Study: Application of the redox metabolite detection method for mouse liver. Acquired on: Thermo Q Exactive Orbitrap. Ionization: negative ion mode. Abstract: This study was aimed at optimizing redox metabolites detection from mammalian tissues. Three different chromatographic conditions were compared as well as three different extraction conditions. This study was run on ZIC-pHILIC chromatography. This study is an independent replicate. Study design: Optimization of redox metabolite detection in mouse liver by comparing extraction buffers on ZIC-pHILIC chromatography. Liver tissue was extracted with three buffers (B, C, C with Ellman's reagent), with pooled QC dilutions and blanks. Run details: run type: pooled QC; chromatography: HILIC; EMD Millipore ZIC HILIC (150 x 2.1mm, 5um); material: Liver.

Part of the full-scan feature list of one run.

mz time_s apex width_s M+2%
91.022 1064 4.9e5 5 -
354.879 1064 5.4e4 14 -
220.147 1066 3.9e4 5 -
162.960 1067 1.1e5 26 -
96.977 1067 5.8e4 20 -
406.903 1069 5.5e4 59 -
89.024 1070 4.2e5 8 -
115.076 1070 3.2e5 5 -
364.991 1070 1.3e5 3 -
306.985 1070 9.0e4 5 -
257.982 1070 4.7e4 3 -
100.986 1072 1.8e5 45 -
156.943 1073 2.2e5 107 -
250.948 1073 1.8e5 97 -
154.960 1075 9.8e4 103 -
91.022 1076 5.1e5 9 -
88.040 1078 4.9e4 42 -
112.986 1081 4.6e5 21 -
134.048 1081 3.7e4 23 -
110.025 1082 1.5e5 107 -
112.986 1087 4.7e5 9 -
89.024 1087 4.3e5 24 -
94.993 1087 3.6e5 24 -
121.030 1087 3.3e5 8 -
96.977 1090 5.2e4 9 -
172.970 1091 1.4e5 103 -
115.076 1093 3.3e5 21 -
168.961 1094 3.8e4 94 -
91.022 1096 4.7e5 6 -
94.993 1096 3.6e5 12 -
121.030 1096 3.5e5 9 -
113.024 1096 4.4e4 196 -
115.076 1100 3.4e5 15 -
122.025 1102 5.2e4 201 -
118.009 1102 3.9e4 121 -
134.047 1103 3.6e4 6 -
254.919 1105 1.4e5 102 -
294.912 1105 5.7e4 104 -
91.022 1108 5.1e5 15 -
364.991 1108 7.3e4 4 -
306.985 1108 5.6e4 3 -
80.965 1109 1.1e5 66 -
112.986 1114 5.3e5 23 -
115.076 1115 3.3e5 11 -
146.966 1115 2.4e5 48 -
162.960 1115 1.5e5 44 -
364.991 1117 6.8e4 6 -
396.960 1117 5.3e4 5 -
306.985 1117 4.7e4 6 -
91.022 1117 4.8e5 6 -
89.024 1120 4.0e5 8 -
94.993 1120 3.4e5 9 -
154.947 1120 5.4e4 103 -
91.022 1121 4.9e5 9 -
197.987 1121 4.4e5 6 -
135.971 1121 4.2e5 14 -
121.030 1121 3.5e5 21 -
153.997 1121 2.7e5 6 -
100.986 1121 2.7e5 44 -
135.030 1121 2.7e5 94 -
364.991 1121 1.9e5 3 -
306.985 1121 1.8e5 3 -
172.958 1121 1.6e5 115 -
330.047 1121 8.4e4 4 -
257.982 1121 7.2e4 3 -
96.977 1121 5.6e4 32 -
145.014 1121 5.6e4 6 -
191.020 1121 4.2e4 9 -
416.947 1121 3.9e4 5 -
180.958 1123 5.1e4 110 -
194.952 1124 9.0e4 109 -
99.009 1126 6.6e4 17 -
364.991 1129 8.6e4 3 -
306.985 1129 4.8e4 3 -
115.076 1132 3.2e5 14 -
94.993 1133 3.5e5 9 -
121.029 1133 3.1e5 8 -
175.025 1135 3.2e5 6 -
364.991 1135 1.1e5 4 -
306.985 1135 8.3e4 4 -
376.861 1135 5.1e4 75 -
145.014 1135 3.6e4 6 -
91.022 1136 5.0e5 9 -
89.024 1138 4.1e5 29 -
94.993 1140 3.7e5 6 -
100.986 1141 2.9e5 8 -
146.966 1141 2.6e5 20 -
514.284 1142 4.0e4 3 -
306.985 1143 8.6e4 7 -
316.894 1143 4.7e4 38 -
257.982 1143 4.1e4 8 -
246.930 1145 4.2e4 71 -
112.986 1146 5.0e5 15 -
91.022 1146 4.4e5 5 -
94.993 1147 3.4e5 8 -
234.945 1147 5.4e4 62 -
262.907 1148 1.0e5 80 -
100.986 1150 4.0e5 8 -
146.966 1150 3.0e5 9 -
135.030 1150 2.1e5 56 -
96.977 1150 5.5e4 6 -
121.029 1152 3.0e5 12 -
122.968 1152 2.0e5 30 -
266.929 1153 7.0e4 52 -
200.957 1153 6.4e4 80 -
328.879 1155 8.8e4 48 -
244.906 1155 3.8e4 17 -
355.879 1155 3.6e4 11 -
434.843 1156 6.2e4 30 -
94.993 1158 3.5e5 47 -
122.968 1159 3.5e5 8 -
394.851 1159 7.5e4 24 -
311.891 1161 7.7e4 30 -
500.815 1161 4.6e4 26 -
291.895 1162 7.8e4 40 -
356.885 1162 3.8e4 11 -
99.009 1164 5.4e4 11 -
364.874 1165 9.9e4 38 -
397.860 1165 8.5e4 41 -
306.922 1165 6.5e4 50 -
412.886 1165 3.9e4 44 -
115.076 1167 3.3e5 20 -
121.029 1167 3.3e5 44 -
364.991 1167 1.5e5 3 -
306.985 1167 1.4e5 3 -
257.981 1167 6.1e4 6 -
416.947 1167 5.1e4 6 -
182.010 1167 4.0e4 95 -
629.787 1168 4.0e4 11 -
89.024 1168 3.8e5 11 -
344.878 1168 1.0e5 24 -
409.867 1168 4.4e4 8 -
394.965 1171 5.4e5 3 8
91.022 1171 4.9e5 17 -
364.991 1171 5.7e4 3 -
306.985 1171 5.4e4 3 -
576.803 1171 5.2e4 27 -
439.863 1173 5.7e4 34 -
609.790 1173 4.8e4 30 -
417.856 1174 7.4e4 38 -
372.894 1174 6.1e4 45 -
348.888 1174 3.6e4 27 -
450.842 1175 5.7e4 20 -
682.771 1175 3.7e4 27 -
386.881 1176 6.5e4 26 -
453.850 1176 6.0e4 26 -
96.977 1176 5.1e4 47 -
908.710 1176 4.8e4 27 -
478.858 1176 4.7e4 44 -
613.802 1176 4.5e4 31 -
970.687 1176 4.0e4 23 -
556.807 1177 5.6e4 34 -
652.791 1178 6.9e4 34 -
115.076 1179 3.2e5 6 -
144.975 1179 1.8e5 41 -
771.748 1179 1.1e5 23 -
335.900 1179 4.2e4 24 -
860.052 1179 3.8e4 8 -
719.767 1179 3.7e4 23 -
612.799 1180 4.8e5 34 -
440.861 1180 4.8e5 39 -
89.024 1180 3.9e5 14 -
824.729 1180 3.3e5 32 -
506.832 1180 3.3e5 38 -
268.924 1180 1.9e5 44 -
844.728 1180 8.6e4 26 -
401.871 1180 8.1e4 28 -
579.811 1180 5.2e4 11 -
229.935 1180 3.7e4 35 -
312.914 1182 3.0e5 45 -
758.759 1182 5.3e4 33 -
767.418 1182 4.4e4 6 -
246.942 1182 4.2e4 27 -
788.737 1182 3.7e4 30 -
685.779 1183 1.5e5 25 -
367.882 1183 5.4e5 32 -
718.764 1183 2.4e5 30 -
632.795 1183 1.7e5 27 -
166.957 1183 1.6e5 36 -
791.744 1183 1.2e5 24 -
348.388 1183 5.5e4 32 -
864.724 1183 4.4e4 29 -
662.772 1183 4.1e4 39 -
789.408 1183 3.8e4 12 -
735.752 1183 3.6e4 33 -
99.009 1185 6.9e4 12 -
559.816 1186 1.4e5 28 -
112.986 1186 5.4e5 27 -
738.760 1186 1.2e5 27 -
101.981 1186 5.2e4 54 -
204.971 1186 4.1e4 26 -
686.280 1186 3.9e4 11 -
719.266 1186 3.7e4 24 -
314.900 1186 3.7e4 12 -
665.780 1187 1.7e5 24 -
184.968 1188 4.1e5 35 -
546.824 1188 2.6e5 37 -
930.694 1188 2.0e5 30 -
110.025 1188 1.3e5 65 -
897.709 1188 8.7e4 20 -
80.012 1188 7.2e4 38 -
401.370 1188 5.8e4 30 -
523.820 1188 5.7e4 35 -
368.384 1188 4.9e4 9 -
503.824 1188 4.8e4 27 -
950.693 1188 4.7e4 14 -
336.901 1188 3.6e4 8 -
877.713 1189 7.2e4 30 -
96.988 1191 7.5e4 35 -
779.734 1191 4.1e4 9 -
134.047 1191 3.9e4 18 -
272.922 1191 3.8e4 9 -
673.770 1192 4.5e4 13 -
115.076 1194 3.0e5 11 -
134.986 1194 5.0e4 115 -
726.751 1194 4.2e4 8 -
799.731 1194 3.6e4 8 -
640.782 1195 4.6e4 13 -
693.765 1195 4.0e4 12 -
946.670 1195 3.8e4 12 -
620.786 1197 4.4e4 11 -
355.873 1197 1.1e5 11 -
375.869 1197 9.1e4 8 -
840.705 1197 7.2e4 11 -
408.855 1198 1.2e5 11 -
116.960 1198 3.6e5 6 -
456.835 1198 1.4e5 11 -
522.806 1198 1.1e5 9 -
734.738 1198 6.8e4 12 -
372.860 1198 3.6e4 8 -
628.773 1200 1.1e5 10 11
416.842 1200 2.8e5 9 -
562.800 1200 6.7e4 9 -
350.870 1201 2.2e5 11 16
644.747 1201 5.7e4 6 -
363.860 1201 5.3e4 6 -
750.714 1201 4.6e4 6 -
578.774 1201 4.6e4 8 -
383.856 1201 3.6e4 6 -
244.906 1203 3.6e5 13 -
310.878 1203 2.5e5 11 10
538.780 1203 8.1e4 9 -
424.829 1203 5.0e4 7 -
472.809 1204 8.8e4 9 -
204.913 1204 4.7e5 17 -
432.816 1204 1.7e5 9 15
366.844 1204 1.7e5 10 -
554.755 1204 5.9e4 9 -
660.720 1204 4.5e4 8 -
206.911 1204 4.1e4 17 -
222.924 1204 4.0e4 12 -
326.852 1206 2.0e5 11 13
178.934 1206 7.9e4 15 -
488.782 1206 6.3e4 9 -
570.729 1206 6.3e4 7 -
448.790 1207 1.2e5 9 -
112.986 1207 4.3e5 8 -
89.024 1207 3.3e5 11 -
260.880 1209 2.6e5 14 -
94.993 1209 3.1e5 8 -
382.818 1209 1.4e5 9 -
464.764 1209 1.1e5 9 -
504.756 1209 6.7e4 9 -
262.878 1209 4.5e4 13 -
466.762 1209 3.7e4 9 -
342.826 1210 2.0e5 15 -
398.792 1210 1.4e5 15 -
586.702 1210 4.5e4 11 -
602.676 1212 3.8e4 17 -
394.965 1212 2.9e5 7 -
482.736 1212 4.1e4 20 -
520.730 1213 5.6e4 11 -
400.790 1213 3.6e4 18 -
344.824 1213 4.5e4 12 -
91.022 1215 4.6e5 15 -
112.986 1215 4.4e5 11 -
121.029 1215 3.0e5 18 -
480.738 1216 1.0e5 24 -
536.704 1216 4.6e4 20 -
618.652 1219 4.6e4 43 -
115.076 1221 2.7e5 9 -
94.993 1224 2.8e5 15 -
200.903 1224 5.0e4 32 -
394.965 1226 3.1e5 6 9
364.991 1226 3.6e4 6 -
416.764 1227 6.2e4 41 -
112.986 1227 4.5e5 9 -
496.712 1227 1.5e5 40 -
596.669 1227 5.1e4 38 -
552.677 1227 4.9e4 35 -
95.986 1229 3.0e5 24 -
135.030 1229 1.7e5 59 -
117.955 1229 7.4e4 45 -
89.024 1230 3.8e5 21 -
139.976 1230 2.1e5 41 -
414.766 1230 1.4e5 44 -
74.968 1230 8.5e4 29 -
498.710 1230 6.3e4 38 -
636.624 1230 4.0e4 33 -
436.774 1231 6.4e4 34 -
650.599 1231 4.4e4 18 -
121.029 1232 3.3e5 12 -
118.958 1232 2.8e5 24 -
336.818 1232 1.7e5 33 -
172.926 1232 8.5e4 35 -
118.964 1232 3.7e4 39 -
512.685 1233 1.2e5 29 -
292.828 1233 3.7e5 36 -
198.905 1233 3.6e5 36 -
430.740 1233 1.4e5 32 -
432.738 1233 6.1e4 30 -
612.644 1233 5.9e4 23 -
634.626 1233 5.8e4 36 -
374.774 1234 2.6e5 34 -
91.022 1235 4.9e5 11 -
238.859 1235 2.8e5 33 -
156.914 1235 5.6e4 32 -
338.816 1236 5.7e4 33 -
154.916 1238 3.2e5 36 -
216.916 1238 1.5e5 36 -
254.872 1238 4.6e4 30 -
95.986 1239 3.1e5 18 -
121.029 1239 3.0e5 9 -
94.993 1239 2.8e5 14 -
294.826 1239 1.1e5 36 -
376.772 1239 9.4e4 34 -
162.948 1239 8.8e4 41 -
474.731 1239 6.7e4 24 -
514.683 1239 6.5e4 30 -
134.970 1239 4.3e4 39 -
224.166 1241 3.6e4 9 -
96.977 1242 4.6e4 35 -
89.024 1244 3.9e5 21 -
314.851 1245 5.2e4 21 -
134.047 1247 3.6e4 17 -
94.993 1254 3.2e5 15 -
